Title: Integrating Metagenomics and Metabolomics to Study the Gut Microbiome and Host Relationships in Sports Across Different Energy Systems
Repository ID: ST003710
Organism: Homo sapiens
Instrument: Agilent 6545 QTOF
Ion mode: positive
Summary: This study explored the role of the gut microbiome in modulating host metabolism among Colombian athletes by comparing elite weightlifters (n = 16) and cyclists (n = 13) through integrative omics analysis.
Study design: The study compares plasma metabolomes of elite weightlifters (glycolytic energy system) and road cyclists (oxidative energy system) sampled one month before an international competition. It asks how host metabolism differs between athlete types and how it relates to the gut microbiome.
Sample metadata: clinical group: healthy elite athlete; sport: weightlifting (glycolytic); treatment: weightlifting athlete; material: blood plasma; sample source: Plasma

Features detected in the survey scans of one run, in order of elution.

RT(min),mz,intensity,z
10.19,584.263,5.7e3,-
10.19,518.324,3.2e3,1
10.19,396.311,2.7e3,-
10.19,107.086,1.1e3,-
10.20,583.257,1.5e3,-
10.22,104.107,5.7e3,-
10.22,490.291,5.4e3,-
10.22,119.086,4.3e3,1
10.22,184.074,3.9e3,-
10.22,415.213,3.6e3,-
10.22,101.060,3.4e3,-
10.22,437.195,3.3e3,-
10.22,111.044,1.8e3,-
10.22,416.215,1.8e3,-
10.22,510.279,1.4e3,-
10.22,758.619,1.3e3,-
10.24,228.269,3.0e3,-
10.24,429.301,2.9e3,1
10.25,106.086,8.3e3,-
10.25,542.324,7.7e3,1
10.25,165.055,1.1e3,-
10.27,360.347,2.4e3,-
10.27,360.327,1.7e3,-
10.27,1087.005,1.4e3,-
10.27,209.153,1.3e3,-
10.28,272.295,5.0e3,-
10.28,360.312,2.8e3,-
10.30,357.279,4.2e3,-
10.32,512.336,2.2e3,-
10.33,71.929,3.9e3,-
10.33,282.279,3.4e3,-
10.33,476.278,2.1e3,-
10.33,76.943,1.2e3,-
10.35,235.206,1.7e3,-
10.38,102.092,1.4e3,-
10.40,382.272,2.8e3,-
10.40,500.278,2.0e3,-
10.42,265.180,1.3e3,-
10.43,255.232,8.0e3,1
10.43,242.284,1.4e3,-
10.47,105.045,2.0e3,-
10.47,564.307,1.4e3,-
10.48,317.359,7.8e3,-
10.48,77.039,5.1e3,-
10.48,298.310,4.6e3,-
10.48,106.086,1.6e3,-
10.48,415.211,1.5e3,1
10.48,121.072,1.4e3,-
10.48,360.328,1.2e3,-
10.48,195.121,1.2e3,-
10.50,255.138,3.2e3,-
10.50,106.943,1.3e3,-
10.52,509.336,2.5e3,-
10.52,300.290,2.3e3,-
10.52,314.306,2.3e3,-
10.52,97.953,1.1e3,-
10.53,258.280,7.7e3,-
10.53,229.086,2.2e3,-
10.53,337.274,1.7e3,-
10.53,151.039,1.5e3,-
10.55,360.348,6.4e3,-
10.55,272.295,5.2e3,-
10.57,256.300,7.9e3,1
10.57,305.117,6.4e3,1
10.58,344.280,2.6e3,-
10.63,516.306,4.4e3,1
10.63,422.327,4.4e3,-
10.63,466.354,1.6e3,-
10.63,536.293,1.5e3,-
10.63,361.274,1.3e3,-
10.65,585.270,6.8e3,1
10.65,584.263,6.1e3,-
10.65,184.074,4.5e3,-
10.65,104.107,3.6e3,-
10.66,344.316,7.6e3,-
10.66,345.319,3.0e3,-
10.66,89.940,2.2e3,-
10.68,281.052,6.7e3,1
10.68,225.043,3.7e3,-
10.68,297.083,2.6e3,-
10.68,255.232,2.0e3,-
10.70,118.943,1.3e3,-
10.70,416.316,1.3e3,-
10.71,544.341,1.5e3,-
10.73,422.328,2.6e3,-
10.76,314.306,6.6e3,1
10.76,296.295,4.3e3,-
10.76,286.311,1.3e3,-
10.78,257.227,2.3e3,-
10.78,412.321,2.2e3,1
10.80,418.307,5.3e3,-
10.81,113.964,1.6e3,-
10.81,128.951,1.6e3,-
10.83,579.294,6.8e3,1
10.85,269.116,4.3e3,-
10.85,295.228,3.2e3,1
10.85,277.217,1.1e3,-
10.86,388.342,2.9e3,-
10.86,409.221,1.7e3,-
10.86,585.343,1.6e3,-
10.86,95.086,1.2e3,-
10.88,526.293,7.0e3,-
10.88,385.274,3.1e3,-
10.88,200.201,3.0e3,-
10.90,603.292,8.5e3,1
10.90,361.274,7.9e3,-
10.90,619.258,7.9e3,1
10.90,562.309,6.7e3,1
10.90,609.230,5.8e3,1
10.90,502.329,4.8e3,-
10.90,483.248,3.3e3,-
10.90,658.291,3.0e3,-
10.90,574.261,3.0e3,-
10.90,865.342,2.6e3,-
10.90,642.246,2.6e3,-
10.90,630.297,2.5e3,-
10.90,687.245,2.3e3,1
10.90,677.216,2.2e3,-
10.90,829.320,2.2e3,-
10.90,640.286,2.0e3,1
10.90,622.266,2.0e3,-
10.90,585.253,1.5e3,-
10.90,588.314,1.3e3,-
10.90,585.375,1.3e3,-
10.91,242.285,1.7e3,-
10.91,258.111,1.4e3,-
10.91,631.144,1.3e3,-
10.91,621.303,1.2e3,-
10.91,667.185,1.2e3,-
10.93,398.327,8.3e3,1
10.93,504.306,6.3e3,-
10.93,590.321,3.2e3,-
10.93,536.283,2.0e3,-
10.93,400.340,1.2e3,-
10.94,586.308,2.1e3,-
10.94,57.935,2.0e3,-
10.94,783.621,1.4e3,-
10.94,480.346,1.4e3,-
10.96,223.133,8.0e3,-
10.96,643.257,3.3e3,1
10.96,633.229,1.8e3,-
10.96,682.291,1.2e3,-
11.01,494.325,5.7e3,-
11.01,415.322,1.6e3,-
11.01,80.940,1.4e3,-
11.01,195.121,1.4e3,-
11.01,397.311,1.3e3,-
11.03,293.175,3.7e3,-
11.03,370.332,2.2e3,-
11.03,219.174,1.9e3,-
11.04,117.935,1.7e3,-
11.06,388.342,7.3e3,1
11.06,500.275,4.4e3,-
11.06,385.273,4.1e3,-
11.06,306.279,1.4e3,-
11.08,460.283,2.7e3,-
11.08,508.340,2.2e3,-
11.08,339.346,1.2e3,-
11.09,361.275,6.4e3,-
11.09,524.274,3.6e3,-
11.09,302.216,1.8e3,-
11.09,351.215,1.2e3,-
11.11,590.321,7.6e3,1
11.11,1021.627,7.2e3,-
11.11,687.244,2.9e3,1
11.11,588.314,2.6e3,1
11.11,630.296,2.6e3,-
11.11,256.300,2.2e3,-
11.11,625.248,2.0e3,-
11.11,829.321,2.0e3,-
11.11,603.263,1.6e3,-
11.11,611.226,1.5e3,-
11.11,612.233,1.2e3,-
11.13,546.797,8.3e3,2
11.13,806.463,5.8e3,2
11.13,483.249,5.4e3,-
11.13,1083.639,5.2e3,1
11.13,865.341,5.1e3,1
11.13,539.314,4.9e3,-
11.13,531.326,4.7e3,-
11.13,576.261,4.3e3,-
11.13,532.323,4.1e3,-
11.13,792.989,4.1e3,-
11.13,637.420,3.5e3,-
11.13,615.263,2.8e3,-
11.13,577.261,2.8e3,-
11.13,604.293,2.8e3,1
11.13,240.100,2.3e3,-
11.13,802.486,2.0e3,-
11.13,557.788,1.8e3,-
11.13,807.335,1.5e3,-
11.13,622.263,1.5e3,-
11.13,610.235,1.4e3,-
11.13,263.239,1.1e3,-
11.14,125.000,8.4e3,-
11.14,1077.629,7.4e3,2
11.14,548.301,6.2e3,2
11.14,1074.657,5.7e3,2
11.14,574.260,5.7e3,-
11.14,281.296,4.9e3,-
11.14,1090.128,4.6e3,1
11.14,818.465,4.3e3,2
11.14,258.111,4.0e3,-
11.14,802.987,3.6e3,-
11.14,558.796,3.3e3,-
11.14,1067.683,2.9e3,-
11.14,578.257,2.2e3,-
11.14,820.465,2.1e3,-
11.14,591.264,1.9e3,-
11.14,312.030,1.6e3,-
11.14,560.801,1.5e3,-
11.16,803.986,5.5e3,2
11.16,526.330,4.2e3,-
11.16,815.985,3.8e3,2
11.16,830.461,3.3e3,2
11.16,598.259,2.9e3,-
11.16,543.826,1.9e3,-
11.16,1088.157,1.8e3,-
11.16,841.954,1.3e3,2
11.18,586.309,5.3e3,-
11.18,643.256,5.3e3,1
11.18,609.229,3.9e3,-
11.18,633.229,2.9e3,-
11.18,507.249,2.6e3,-
11.18,642.247,2.6e3,-
11.18,600.260,2.3e3,-
11.18,654.296,1.9e3,-
11.18,640.286,1.9e3,-
11.18,609.253,1.7e3,-
11.18,570.290,1.4e3,-
11.18,602.258,1.3e3,-
11.19,658.292,3.1e3,1
11.19,711.243,2.2e3,-
11.19,682.290,2.1e3,-
11.19,677.216,1.9e3,-
11.19,691.188,1.7e3,-
11.19,284.332,1.4e3,-
11.23,224.128,4.3e3,-
11.23,496.341,3.4e3,-
11.23,117.935,1.4e3,-
11.23,98.951,1.2e3,-
11.24,84.937,1.3e3,-
11.24,281.248,1.2e3,-
11.26,281.051,1.9e3,-
11.26,105.070,1.9e3,-
11.26,243.288,1.4e3,-
11.27,315.196,6.1e3,1
11.27,242.285,4.6e3,-
11.27,133.101,4.0e3,-
11.27,337.177,2.2e3,-
11.27,468.346,1.6e3,-
11.27,165.055,1.6e3,-
11.27,189.090,1.5e3,-
11.29,570.356,5.0e3,1
11.29,128.951,1.2e3,-
11.31,454.293,4.3e3,-
11.31,118.943,1.5e3,-
11.31,568.428,1.3e3,1
11.31,358.332,1.3e3,-
11.32,158.191,1.4e3,-
11.34,279.232,1.5e3,-
11.34,585.375,1.2e3,-
11.37,579.262,3.8e3,-
11.37,634.291,3.1e3,1
11.37,522.345,3.0e3,-
11.37,258.110,2.5e3,-
11.37,830.498,1.6e3,1
11.37,783.336,1.5e3,-
11.37,555.291,1.4e3,-
11.37,482.282,1.4e3,-
11.39,1080.563,8.4e3,1
11.39,596.263,7.5e3,-
11.39,755.986,6.2e3,-
11.39,459.249,5.6e3,1
11.39,1074.596,4.0e3,-
11.39,313.274,3.7e3,-
11.39,804.553,3.6e3,-
11.39,841.343,3.6e3,1
11.39,522.797,3.5e3,-
11.39,564.316,3.4e3,1
11.39,166.063,3.1e3,-
11.39,780.554,3.1e3,-
11.39,598.266,3.0e3,1
11.39,1035.636,3.0e3,-
11.39,580.290,2.9e3,-
11.39,240.100,2.8e3,-
11.39,830.556,2.7e3,-
11.39,805.320,2.7e3,1
11.39,606.296,2.5e3,-
11.39,399.359,2.4e3,-
11.39,616.285,2.1e3,-
11.39,653.215,2.1e3,1
11.39,524.800,1.9e3,-
11.39,515.314,1.9e3,-
11.39,591.262,1.8e3,-
11.39,588.235,1.7e3,-
11.39,823.331,1.7e3,-
11.39,296.296,1.6e3,-
11.39,601.245,1.4e3,-
11.39,863.323,1.3e3,-
11.39,475.224,1.3e3,-
11.39,277.217,1.2e3,-
11.39,796.528,1.2e3,1
11.41,585.230,6.1e3,-
11.41,618.249,2.9e3,-
11.41,587.230,2.3e3,-
11.41,663.245,2.1e3,-
11.41,578.255,1.8e3,-
11.41,634.221,1.7e3,-
11.41,586.307,1.5e3,-
11.42,528.309,4.9e3,1
11.42,792.589,1.3e3,-
11.42,820.526,1.2e3,-
11.44,506.361,3.1e3,-
11.44,568.338,2.6e3,-
11.44,437.373,2.5e3,-
11.44,327.079,2.0e3,-
11.44,272.222,1.2e3,-
11.44,459.356,1.1e3,-
11.47,93.956,1.3e3,-
11.47,105.034,1.2e3,-
11.47,605.310,1.1e3,-
11.52,344.317,4.8e3,-
11.52,179.143,2.5e3,-
11.52,239.164,2.2e3,-
11.52,132.102,1.9e3,-
11.52,209.154,1.6e3,-
11.52,344.354,1.5e3,-
11.52,135.080,1.2e3,-
11.52,339.291,1.1e3,-
11.54,119.087,2.2e3,-
11.56,256.300,1.2e3,-
11.56,155.071,1.2e3,-
11.57,211.133,6.4e3,-
11.57,338.343,4.5e3,1
11.57,123.117,1.8e3,-
11.57,267.196,1.2e3,-
11.57,158.154,1.2e3,-
11.59,191.086,3.0e3,-
11.59,179.107,1.3e3,-
11.60,504.309,8.2e3,-
11.60,161.097,1.7e3,-
11.60,346.009,1.5e3,-
11.60,121.101,1.1e3,-
11.62,806.569,2.8e3,-
11.64,104.127,5.7e3,-
11.64,536.297,4.8e3,1
11.64,580.293,3.8e3,1
11.64,783.337,1.7e3,-
11.64,225.186,1.7e3,-
11.64,193.122,1.4e3,-
11.64,475.221,1.2e3,-
11.65,507.324,7.2e3,2
11.65,1017.639,6.6e3,-
11.65,754.990,5.5e3,2
11.65,166.062,3.5e3,-
11.65,591.263,3.3e3,-
11.65,314.030,3.1e3,-
11.65,550.259,2.7e3,-
11.65,766.989,1.4e3,-
11.65,522.300,1.3e3,-
11.67,599.440,8.4e3,1
11.67,515.313,8.2e3,2
11.67,762.980,6.6e3,2
11.67,1044.636,5.7e3,-
11.67,1010.647,5.7e3,2
11.67,613.420,4.2e3,-
11.67,1014.158,4.1e3,1
11.67,1043.138,3.8e3,2
11.67,1091.598,3.6e3,1
11.67,1045.141,3.4e3,1
11.67,570.355,3.2e3,-
11.67,552.261,3.1e3,-
11.67,1017.132,2.6e3,-
11.67,508.823,2.6e3,-
11.67,567.262,2.3e3,-
11.67,312.029,2.2e3,-
11.67,1042.590,1.7e3,-
11.67,1046.642,1.5e3,-
11.67,316.026,1.5e3,-
11.67,366.664,1.4e3,-
11.67,140.544,1.4e3,-
11.67,1068.593,1.2e3,-
11.69,1035.640,6.4e3,1
11.69,841.342,5.6e3,1
11.69,1063.671,5.0e3,1
11.69,598.266,4.2e3,1
11.69,1027.665,2.5e3,2
11.69,148.533,2.0e3,-
11.69,578.255,2.0e3,-
11.69,796.973,2.0e3,2
11.69,553.261,1.9e3,-
11.69,757.490,1.8e3,-
11.69,240.100,1.5e3,-
11.69,593.263,1.5e3,-
11.69,267.647,1.4e3,-
11.69,783.457,1.3e3,-
11.69,1090.588,1.2e3,-
11.70,459.249,6.4e3,1
11.70,450.359,4.9e3,1
